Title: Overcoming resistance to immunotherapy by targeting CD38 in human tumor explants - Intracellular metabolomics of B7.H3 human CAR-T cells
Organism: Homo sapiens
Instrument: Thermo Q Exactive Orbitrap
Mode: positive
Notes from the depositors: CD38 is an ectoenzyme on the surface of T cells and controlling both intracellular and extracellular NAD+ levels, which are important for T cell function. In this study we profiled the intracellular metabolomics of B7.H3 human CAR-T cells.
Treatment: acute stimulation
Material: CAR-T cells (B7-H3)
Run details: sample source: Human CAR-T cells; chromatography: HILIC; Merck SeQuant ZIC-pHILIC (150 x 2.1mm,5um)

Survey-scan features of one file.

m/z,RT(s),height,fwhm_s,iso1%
146.045,165,1.2e6,10,-
269.125,165,5.6e5,8,-
166.074,165,3.2e5,37,-
215.103,167,2.7e6,27,14
204.077,167,8.2e5,17,-
168.079,167,4.3e5,15,-
206.139,167,4.0e5,16,-
228.087,168,7.1e5,27,-
257.077,168,6.1e5,17,-
313.103,168,3.5e5,24,-
166.090,169,2.5e6,12,-
297.108,169,2.3e6,31,16
206.066,169,1.3e6,15,-
199.108,169,1.0e6,21,-
187.060,169,5.0e5,17,-
283.093,169,4.9e5,28,-
280.093,169,4.6e5,49,-
376.162,169,3.2e5,26,-
242.284,170,1.5e6,28,-
139.050,170,8.8e5,36,-
307.093,170,6.3e5,19,-
166.087,171,1.3e6,12,-
166.040,171,7.0e5,12,-
166.091,172,3.0e6,28,-
166.104,172,2.1e6,28,-
168.102,172,6.6e5,33,-
149.065,172,2.9e5,9,-
166.107,174,1.2e6,23,-
196.061,174,9.7e5,28,-
166.156,174,6.5e5,24,-
307.140,174,5.6e5,35,-
273.108,174,4.5e5,38,-
254.064,174,3.8e5,15,-
235.069,174,3.5e5,9,-
158.118,175,3.0e6,15,-
202.180,175,2.1e6,24,14
225.087,175,2.1e6,20,-
280.102,175,9.9e5,24,-
204.087,175,8.6e5,17,-
108.045,175,8.0e5,22,-
143.045,175,7.1e5,12,-
125.035,175,5.3e5,14,-
351.167,175,4.8e5,53,-
397.172,175,4.1e5,10,-
130.050,175,3.3e5,10,-
170.081,175,3.2e5,21,-
133.076,175,2.9e5,13,-
262.092,176,7.2e5,23,-
131.061,176,5.5e5,21,-
282.109,176,4.2e5,56,-
162.103,177,3.0e6,20,11
107.061,177,1.7e6,31,-
127.055,177,1.4e6,9,-
121.076,177,9.7e5,85,-
284.124,177,5.8e5,95,-
118.050,177,5.0e5,10,-
84.045,177,3.9e5,26,-
206.029,177,3.6e5,9,-
276.072,177,3.5e5,13,-
217.071,177,3.1e5,17,-
181.109,178,3.1e6,5,-
156.077,178,3.1e6,5,-
144.113,178,3.0e6,5,-
149.082,178,3.0e6,5,-
170.093,178,2.9e6,5,-
111.092,178,2.9e6,5,-
126.066,178,2.8e6,5,-
125.082,178,2.8e6,5,-
138.103,178,2.8e6,5,-
128.082,178,2.8e6,5,-
220.120,178,2.7e6,5,-
208.120,178,2.6e6,5,-
194.104,178,2.5e6,8,-
178.109,178,2.4e6,8,-
164.093,178,2.4e6,5,-
217.120,178,2.4e6,5,-
138.066,178,2.3e6,8,-
123.067,178,2.3e6,6,-
141.077,178,2.3e6,5,-
130.098,178,2.3e6,5,-
175.098,178,2.3e6,5,-
89.071,178,2.2e6,5,-
165.114,178,2.2e6,5,-
116.082,178,2.2e6,7,-
197.104,178,2.2e6,7,-
235.119,178,2.1e6,5,-
103.087,178,2.1e6,5,-
142.098,178,2.1e6,6,-
202.109,178,2.0e6,5,-
150.103,178,2.0e6,5,-
131.082,178,2.0e6,5,-
206.104,178,1.9e6,5,-
129.102,178,1.9e6,7,-
211.119,178,1.8e6,7,-
165.077,178,1.8e6,5,-
191.093,178,1.8e6,10,-
177.114,178,1.8e6,5,-
209.104,178,1.8e6,7,-
139.087,178,1.8e6,52,-
232.119,178,1.7e6,5,-
205.109,178,1.7e6,12,-
250.130,178,1.7e6,3,-
195.088,178,1.6e6,8,-
153.114,178,1.6e6,5,-
99.055,178,1.6e6,7,-
176.093,178,1.6e6,5,-
114.066,178,1.6e6,5,-
234.135,178,1.5e6,5,-
95.061,178,1.5e6,5,-
142.061,178,1.5e6,7,-
153.077,178,1.5e6,7,-
223.119,178,1.5e6,5,-
183.088,178,1.4e6,7,-
204.125,178,1.4e6,6,-
189.114,178,1.4e6,8,-
192.125,178,1.3e6,8,-
168.077,178,1.3e6,13,-
236.114,178,1.3e6,9,-
216.125,178,1.3e6,3,-
86.060,178,1.3e6,5,-
259.130,178,1.3e6,5,-
100.076,178,1.3e6,26,-
180.113,178,1.3e6,5,-
218.104,178,1.3e6,5,-
244.119,178,1.2e6,16,-
144.077,178,1.2e6,9,-
180.077,178,1.2e6,16,-
180.088,178,1.2e6,7,-
156.113,178,1.2e6,5,-
143.082,178,1.1e6,5,-
87.055,178,1.1e6,5,-
247.130,178,1.1e6,5,-
219.124,178,1.1e6,49,-
221.104,178,1.0e6,7,-
221.140,178,9.4e5,8,-
161.082,178,9.3e5,5,-
192.113,178,9.1e5,6,-
273.146,178,9.0e5,5,-
177.077,178,8.8e5,9,-
128.118,178,8.6e5,12,-
129.066,178,8.1e5,8,-
217.109,178,7.9e5,5,-
140.118,178,7.8e5,7,-
229.119,178,7.8e5,10,-
84.056,178,7.8e5,13,-
248.151,178,7.5e5,8,-
271.129,178,7.1e5,15,-
228.124,178,6.9e5,13,-
243.135,178,6.9e5,5,-
117.102,178,6.7e5,8,-
287.124,178,6.7e5,21,-
166.109,178,6.6e5,28,-
214.109,178,6.3e5,8,-
258.135,178,5.9e5,12,-
275.125,178,5.9e5,20,-
108.056,178,5.8e5,24,-
141.085,178,5.8e5,21,-
252.108,178,5.7e5,12,-
123.092,178,5.5e5,19,-
198.088,178,5.4e5,12,-
251.114,178,5.3e5,36,-
274.130,178,5.1e5,14,-
289.141,178,5.0e5,10,-
166.062,178,4.7e5,15,-
253.129,178,4.3e5,7,-
279.145,178,4.2e5,57,-
135.056,178,4.1e5,34,-
298.140,178,3.3e5,46,-
173.083,178,3.2e5,16,-
187.054,178,3.1e5,14,-
90.055,179,1.1e6,5,-
120.065,179,1.1e6,8,-
159.077,179,9.2e5,14,-
242.223,179,6.2e5,65,-
79.021,179,4.3e5,8,-
267.145,181,3.0e6,21,16
74.060,181,2.3e6,16,-
227.067,181,2.1e6,20,-
404.157,181,9.0e5,19,-
208.072,181,5.4e5,17,-
169.134,181,4.9e5,24,-
332.172,181,4.9e5,33,-
123.079,181,4.5e5,53,-
320.124,181,3.9e5,43,-
360.167,181,3.1e5,24,-
116.071,182,1.1e6,16,-
124.052,182,7.9e5,9,-
242.066,182,5.4e5,21,-
244.095,182,4.5e5,15,-
290.069,182,3.3e5,15,-
85.076,183,2.8e6,6,-
226.119,183,1.2e6,40,-
215.067,183,4.6e5,22,-
252.098,184,1.1e6,19,-
119.061,184,5.4e5,23,-
317.098,184,3.1e5,8,-
226.180,185,3.1e5,30,-
193.109,186,2.3e6,5,-
179.093,186,2.1e6,5,-
170.093,186,1.8e6,5,-
155.093,186,1.8e6,7,-
117.066,186,1.8e6,5,-
145.097,186,1.7e6,5,-
115.087,186,1.7e6,6,-
139.098,186,1.6e6,5,-
181.109,186,1.6e6,6,-
156.077,186,1.5e6,5,-
169.109,186,1.4e6,6,-
144.113,186,1.4e6,5,-
141.103,186,1.4e6,16,-
128.082,186,1.4e6,5,-
175.098,186,1.4e6,6,-
168.113,186,1.3e6,5,-
102.066,186,1.3e6,6,-
197.104,186,1.3e6,7,-
123.067,186,1.3e6,5,-
141.077,186,1.3e6,8,-
87.092,186,1.3e6,8,-
220.120,186,1.2e6,5,-
208.119,186,1.2e6,5,-
131.082,186,1.2e6,5,-
165.077,186,1.1e6,5,-
164.094,186,1.1e6,5,-
114.066,186,1.1e6,5,-
89.071,186,1.0e6,6,-
142.098,186,9.9e5,6,-
206.104,186,9.9e5,5,-
153.114,186,9.4e5,5,-
178.109,186,9.4e5,5,-
218.103,186,9.2e5,13,-
130.098,186,8.8e5,12,-
223.119,186,8.7e5,5,-
176.093,186,8.7e5,13,-
209.104,186,7.9e5,15,-
114.055,186,7.1e5,16,-
210.124,186,6.3e5,34,-
203.093,186,4.8e5,22,-
165.086,186,4.5e5,23,-
255.109,186,4.1e5,17,-
181.061,186,3.9e5,27,-
200.093,186,3.8e5,28,-
198.124,186,3.3e5,22,-
280.130,186,3.1e5,33,-
263.096,186,3.0e5,13,-
228.269,188,9.1e5,28,23
289.103,188,8.4e5,23,-
222.088,188,8.3e5,28,-
335.109,188,6.8e5,15,-
193.061,188,6.2e5,22,-
270.109,188,5.0e5,20,-
124.052,188,4.7e5,6,-
184.080,188,3.6e5,8,-
262.119,188,3.3e5,36,-
359.109,188,3.1e5,59,-
167.095,189,2.6e6,23,-
339.130,189,2.3e6,26,-
160.061,189,1.3e6,19,-
234.097,189,1.0e6,23,-
130.050,189,4.1e5,13,-
238.083,189,3.2e5,36,-
201.087,190,2.3e6,27,-
246.135,190,1.7e6,38,-
264.108,190,9.9e5,33,-
230.103,190,6.9e5,29,-
296.061,190,6.3e5,13,-
379.162,190,5.6e5,37,-
132.066,190,4.8e5,19,-
218.066,190,4.7e5,16,-
295.093,190,3.7e5,40,-
182.045,190,3.1e5,19,-
357.059,190,3.1e5,8,-
259.093,190,3.1e5,28,-
218.083,191,7.7e5,14,-
180.087,191,6.5e5,17,-
162.076,191,4.7e5,20,-
229.109,191,4.2e5,43,-
233.092,191,3.0e5,22,-
144.982,192,2.8e6,26,-
245.113,192,2.3e6,19,11
126.103,192,1.9e6,5,-
148.087,192,1.6e6,16,-
155.093,192,1.3e6,5,-
248.113,192,8.9e5,27,-
160.087,192,5.4e5,17,-
258.135,192,4.2e5,7,-
185.102,192,4.1e5,10,-
216.051,193,1.7e6,12,-
168.066,193,1.4e6,15,-
246.098,193,1.3e6,19,-
146.981,193,1.2e6,34,-
253.082,193,1.1e6,15,-
356.067,193,1.0e6,16,-
171.149,193,8.6e5,27,-
313.103,193,7.7e5,16,-
235.069,193,6.5e5,15,-
247.174,193,4.5e5,22,-
156.029,193,3.9e5,13,-
269.046,193,3.5e5,22,-
257.113,194,1.7e6,24,-
224.103,194,1.0e6,35,-
150.055,194,4.5e5,17,-
340.133,196,3.9e5,23,-
248.077,197,8.5e5,14,-
173.056,197,3.0e5,12,-
195.124,199,3.0e6,21,10
196.108,199,3.0e6,21,13
172.061,199,2.1e6,13,-
256.130,199,9.5e5,24,-
230.066,199,5.4e5,17,-
198.077,199,4.6e5,20,-
378.178,199,3.2e5,67,-
138.055,200,1.3e6,30,-
268.093,200,6.1e5,28,-
212.056,200,4.4e5,14,-
185.056,201,8.1e5,16,-
421.184,201,3.7e5,14,-
228.124,201,3.1e5,16,-
171.048,201,2.9e5,22,-
325.151,201,2.9e5,21,-
333.120,203,4.7e5,35,-
329.098,203,4.7e5,54,-
141.074,203,4.6e5,13,-
244.155,203,3.9e5,24,-
303.071,203,3.0e5,13,-
325.103,204,4.8e5,28,-
205.082,205,2.2e6,24,-
166.092,205,9.1e5,8,-
271.064,205,3.0e5,13,-
301.103,206,1.2e6,73,-
325.130,206,4.6e5,10,-
128.034,206,3.2e5,9,-
429.103,206,3.2e5,8,-
342.140,206,3.1e5,33,-
187.108,207,9.8e5,17,-
430.099,207,5.6e5,7,-
474.190,207,5.6e5,7,-
245.077,207,4.3e5,17,-
277.016,207,4.3e5,12,-
255.034,207,3.7e5,9,-
299.135,207,3.6e5,22,-
166.042,207,3.4e5,15,-
326.126,208,2.0e6,9,14
343.131,208,9.4e5,12,-
321.120,208,8.4e5,27,-
285.108,208,6.7e5,42,-
255.098,208,6.2e5,44,-
217.071,208,3.8e5,19,-
183.088,208,3.6e5,19,-
233.115,208,3.5e5,9,-
273.072,208,3.4e5,29,-
174.103,208,3.1e5,33,-
230.212,208,3.0e5,9,-
309.099,208,3.0e5,7,-
239.067,210,1.9e6,27,12
272.061,210,1.3e6,12,-
242.114,210,1.2e6,24,-
274.092,210,6.9e5,19,-
337.114,210,4.1e5,43,-
127.081,210,4.0e5,22,-
223.101,210,3.1e5,12,-
137.082,211,2.9e6,8,-
151.098,211,2.5e6,8,-
111.092,211,1.6e6,8,-
169.109,211,1.1e6,8,-
155.093,211,1.1e6,7,-
220.120,211,8.9e5,8,-
153.077,211,8.1e5,8,-
117.066,211,7.9e5,20,-
206.104,211,7.6e5,15,-
197.104,211,7.1e5,9,-
141.077,211,7.1e5,7,-
183.124,211,5.7e5,9,-
254.160,211,4.6e5,19,-
142.061,211,4.2e5,17,-
230.115,211,4.0e5,15,-
236.114,211,3.2e5,9,-
178.061,211,3.0e5,20,-
208.128,211,3.0e5,26,-
262.130,211,2.9e5,9,-
144.066,212,1.6e6,14,-
127.050,212,8.6e5,8,-
227.067,212,4.4e5,7,-
377.146,212,3.4e5,47,-
256.093,213,2.4e6,21,11
207.074,213,1.4e6,14,-
314.135,214,8.2e5,57,-
261.048,214,5.9e5,21,-
273.120,214,4.3e5,17,-
150.066,215,1.4e6,17,-
127.092,215,6.7e5,22,-
166.050,215,4.6e5,55,-
278.075,215,4.1e5,30,-
156.066,217,3.0e6,37,-
128.071,217,1.3e6,15,-
142.050,217,1.3e6,19,-
127.050,217,1.1e6,9,-
128.084,217,7.4e5,21,-
113.067,217,6.2e5,7,-
224.053,217,5.1e5,15,-
120.068,217,3.4e5,14,-
